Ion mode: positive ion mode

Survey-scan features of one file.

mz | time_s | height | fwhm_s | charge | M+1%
111.984 | 776 | 1.4e1 | 4 | - | -
366.374 | 776 | 1.3e1 | 4 | - | -
149.025 | 776 | 1.1e1 | 4 | - | -
100.010 | 777 | 1.4e1 | 6 | - | -
141.987 | 778 | 2.6e1 | 9 | - | -
473.255 | 778 | 1.2e1 | 5 | - | -
408.364 | 778 | 3.4e1 | 12 | - | -
243.886 | 778 | 3.3e1 | 4 | - | -
101.069 | 780 | 1.8e1 | 8 | - | -
112.517 | 780 | 3.0e1 | 12 | - | -
158.000 | 780 | 2.2e1 | 6 | - | -
435.250 | 781 | 2.8e1 | 5 | - | -
452.386 | 781 | 1.4e1 | 3 | - | -
385.293 | 781 | 4.1e1 | 13 | - | -
263.234 | 781 | 2.8e1 | 5 | - | -
408.371 | 781 | 2.8e1 | 5 | - | -
241.888 | 781 | 2.5e1 | 3 | - | -
468.385 | 781 | 1.8e1 | 4 | - | -
570.450 | 781 | 1.4e1 | 7 | - | -
140.997 | 782 | 3.0e1 | 21 | - | -
491.273 | 782 | 2.4e1 | 5 | - | -
155.003 | 782 | 1.6e1 | 5 | - | -
509.288 | 783 | 3.7e1 | 18 | - | -
363.309 | 783 | 2.7e1 | 7 | - | -
145.957 | 783 | 1.5e1 | 5 | - | -
113.016 | 785 | 2.4e1 | 14 | - | -
284.907 | 785 | 1.4e1 | 5 | - | -
117.965 | 785 | 1.3e1 | 6 | - | -
165.987 | 785 | 1.8e1 | 2 | - | -
182.965 | 786 | 2.6e1 | 3 | - | -
614.463 | 786 | 1.4e1 | 6 | - | -
156.989 | 786 | 1.3e1 | 3 | - | -
114.016 | 786 | 1.2e1 | 8 | - | -
144.982 | 786 | 1.2e1 | 3 | - | -
545.379 | 787 | 5.7e1 | 9 | - | -
546.381 | 787 | 4.2e1 | 3 | - | -
509.295 | 787 | 3.6e1 | 4 | - | -
742.466 | 787 | 2.4e1 | 8 | - | -
417.240 | 787 | 6.2e1 | 4 | - | -
115.967 | 788 | 3.0e1 | 9 | - | -
350.331 | 788 | 1.3e1 | 4 | - | -
457.227 | 788 | 2.3e1 | 5 | - | -
473.248 | 788 | 2.3e1 | 4 | - | -
531.397 | 789 | 3.6e1 | 4 | - | -
531.255 | 789 | 1.8e1 | 6 | - | -
419.248 | 789 | 1.2e1 | 6 | - | -
263.243 | 789 | 3.2e1 | 8 | - | -
138.980 | 789 | 1.5e1 | 4 | - | -
182.190 | 789 | 1.4e1 | 2 | - | -
895.522 | 789 | 1.1e1 | 5 | - | -
570.456 | 790 | 2.0e1 | 3 | - | -
142.996 | 790 | 1.5e1 | 7 | - | -
158.963 | 790 | 3.1e1 | 3 | - | -
418.245 | 790 | 2.4e1 | 2 | - | -
339.280 | 790 | 1.9e1 | 8 | - | -
634.459 | 790 | 1.2e1 | 8 | - | -
335.265 | 791 | 4.6e1 | 6 | - | -
141.001 | 791 | 2.5e1 | 6 | - | -
100.010 | 791 | 1.6e1 | 7 | - | -
101.507 | 791 | 1.4e1 | 10 | - | -
364.336 | 792 | 1.6e1 | 4 | - | -
245.876 | 792 | 1.5e1 | 3 | - | -
284.914 | 792 | 1.2e1 | 9 | - | -
141.986 | 793 | 3.0e1 | 5 | - | -
117.956 | 793 | 1.2e1 | 12 | - | -
545.383 | 793 | 3.9e1 | 4 | - | -
101.074 | 793 | 1.6e1 | 11 | - | -
742.463 | 793 | 1.2e1 | 3 | - | -
545.376 | 794 | 3.7e1 | 4 | - | -
575.405 | 794 | 1.4e1 | 4 | - | -
113.963 | 794 | 2.4e1 | 5 | - | -
142.990 | 794 | 1.4e1 | 3 | - | -
261.227 | 794 | 1.2e1 | 3 | - | -
263.237 | 795 | 3.6e1 | 11 | - | -
113.016 | 795 | 3.2e1 | 16 | - | -
541.183 | 795 | 3.0e1 | 5 | 1 | 33
448.249 | 795 | 2.8e1 | 6 | - | -
492.281 | 795 | 1.2e1 | 4 | - | -
241.879 | 796 | 1.2e1 | 3 | - | -
302.980 | 796 | 4.0e1 | 7 | - | -
304.975 | 796 | 1.9e1 | 4 | - | -
506.260 | 797 | 2.0e1 | 6 | - | -
261.225 | 797 | 1.5e1 | 5 | - | -
353.271 | 797 | 5.0e1 | 7 | - | -
491.169 | 797 | 3.8e1 | 6 | - | -
540.188 | 797 | 2.5e1 | 10 | - | -
537.188 | 798 | 2.7e1 | 12 | - | -
488.167 | 798 | 1.3e1 | 6 | - | -
466.259 | 798 | 4.5e1 | 6 | - | -
290.612 | 798 | 2.6e1 | 8 | - | -
442.349 | 798 | 1.4e1 | 3 | - | -
269.176 | 798 | 1.2e1 | 6 | - | -
436.260 | 799 | 2.2e1 | 5 | - | -
158.964 | 799 | 3.4e1 | 8 | - | -
138.977 | 799 | 1.4e1 | 7 | - | -
483.269 | 800 | 6.0e1 | 12 | - | -
184.988 | 800 | 5.2e1 | 34 | - | -
113.968 | 800 | 2.1e1 | 3 | - | -
100.012 | 800 | 1.6e1 | 9 | - | -
537.179 | 801 | 2.5e1 | 7 | - | -
142.994 | 801 | 1.6e1 | 4 | - | -
965.530 | 801 | 2.0e1 | 4 | - | -
966.549 | 801 | 1.5e1 | 6 | - | -
542.196 | 801 | 1.4e1 | 4 | - | -
290.607 | 802 | 3.1e1 | 8 | - | -
243.883 | 802 | 2.8e1 | 15 | - | -
493.162 | 802 | 2.2e1 | 4 | - | -
137.965 | 802 | 1.3e1 | 7 | - | -
143.963 | 802 | 4.7e1 | 12 | - | -
241.885 | 802 | 1.8e1 | 7 | - | -
153.965 | 803 | 1.4e1 | 5 | - | -
139.990 | 803 | 6.5e1 | 49 | - | -
263.238 | 803 | 4.7e1 | 11 | - | -
869.476 | 803 | 2.0e1 | 5 | - | -
339.293 | 804 | 1.8e1 | 6 | - | -
489.168 | 804 | 2.7e1 | 5 | - | -
484.271 | 804 | 1.6e1 | 7 | - | -
100.008 | 804 | 1.2e1 | 4 | - | -
491.176 | 805 | 5.0e1 | 4 | - | -
113.965 | 805 | 2.4e1 | 5 | - | -
591.091 | 805 | 1.8e1 | 6 | - | -
917.524 | 805 | 3.9e1 | 10 | - | -
869.491 | 805 | 2.0e1 | 7 | - | -
228.945 | 805 | 1.2e1 | 4 | - | -
917.508 | 806 | 4.1e1 | 21 | - | -
435.246 | 806 | 5.9e1 | 10 | - | -
353.274 | 806 | 3.1e1 | 8 | - | -
182.963 | 806 | 2.8e1 | 4 | - | -
965.546 | 806 | 2.4e1 | 6 | - | -
491.162 | 807 | 3.4e1 | 4 | - | -
918.513 | 807 | 2.4e1 | 8 | - | -
271.093 | 808 | 2.0e1 | 4 | - | -
143.959 | 808 | 4.4e1 | 10 | - | -
145.953 | 808 | 2.3e1 | 4 | - | -
128.953 | 808 | 1.4e1 | 7 | - | -
526.431 | 809 | 2.2e1 | 4 | - | -
313.259 | 809 | 1.7e1 | 5 | - | -
492.156 | 809 | 1.2e1 | 5 | - | -
245.220 | 809 | 1.2e1 | 4 | - | -
353.267 | 809 | 2.4e1 | 3 | - | -
186.975 | 810 | 3.1e1 | 3 | - | -
113.963 | 810 | 1.9e1 | 8 | - | -
493.166 | 810 | 1.8e1 | 4 | - | -
154.970 | 810 | 1.5e1 | 4 | - | -
448.253 | 810 | 3.7e1 | 7 | - | -
115.966 | 810 | 3.5e1 | 13 | - | -
165.992 | 810 | 1.9e1 | 5 | - | -
487.347 | 811 | 2.5e1 | 5 | - | -
113.967 | 811 | 2.1e1 | 4 | - | -
141.953 | 811 | 1.5e1 | 7 | - | -
1021.436 | 811 | 1.4e1 | 6 | - | -
141.982 | 811 | 4.2e1 | 4 | - | -
338.276 | 811 | 3.7e1 | 5 | - | -
537.195 | 811 | 2.6e1 | 3 | - | -
466.404 | 811 | 1.3e1 | 4 | - | -
110.022 | 812 | 2.0e1 | 3 | - | -
243.886 | 812 | 2.6e1 | 5 | - | -
158.963 | 812 | 2.4e1 | 3 | - | -
435.253 | 813 | 3.7e1 | 7 | - | -
491.168 | 813 | 2.9e1 | 7 | - | -
617.402 | 813 | 1.7e1 | 4 | - | -
526.435 | 813 | 1.5e1 | 7 | - | -
484.277 | 814 | 2.1e1 | 4 | - | -
300.986 | 814 | 1.8e1 | 5 | - | -
290.608 | 814 | 3.3e1 | 5 | - | -
893.486 | 814 | 1.5e1 | 3 | - | -
466.269 | 815 | 4.8e1 | 6 | - | -
241.885 | 815 | 2.0e1 | 7 | - | -
117.963 | 815 | 1.5e1 | 11 | - | -
888.518 | 815 | 1.5e1 | 11 | - | -
144.976 | 815 | 1.4e1 | 4 | - | -
464.216 | 815 | 1.3e1 | 7 | - | -
537.189 | 815 | 2.9e1 | 4 | - | -
339.287 | 815 | 1.2e1 | 3 | - | -
270.097 | 816 | 5.6e1 | 19 | - | -
140.996 | 816 | 3.3e1 | 16 | - | -
443.336 | 816 | 3.0e1 | 5 | - | -
186.979 | 816 | 2.9e1 | 7 | - | -
966.530 | 816 | 2.6e1 | 5 | - | -
128.953 | 816 | 1.3e1 | 6 | - | -
417.237 | 817 | 5.9e1 | 9 | - | -
271.096 | 817 | 2.5e1 | 8 | - | -
142.991 | 817 | 1.5e1 | 14 | - | -
421.354 | 817 | 1.2e1 | 6 | - | -
435.256 | 818 | 2.6e1 | 9 | - | -
313.267 | 818 | 2.5e1 | 7 | - | -
685.113 | 818 | 2.0e1 | 3 | - | -
418.248 | 818 | 2.0e1 | 7 | - | -
466.403 | 818 | 1.4e1 | 4 | - | -
302.978 | 819 | 5.7e1 | 21 | - | -
336.321 | 819 | 3.6e1 | 8 | - | -
639.106 | 819 | 2.5e1 | 5 | - | -
1021.437 | 819 | 1.6e1 | 8 | - | -
184.985 | 819 | 4.8e1 | 14 | - | -
917.511 | 820 | 3.2e1 | 8 | - | -
243.883 | 820 | 3.0e1 | 6 | - | -
438.379 | 820 | 1.8e1 | 3 | - | -
790.564 | 820 | 1.5e1 | 3 | - | -
511.729 | 820 | 1.3e1 | 5 | - | -
1021.473 | 821 | 1.8e1 | 4 | - | -
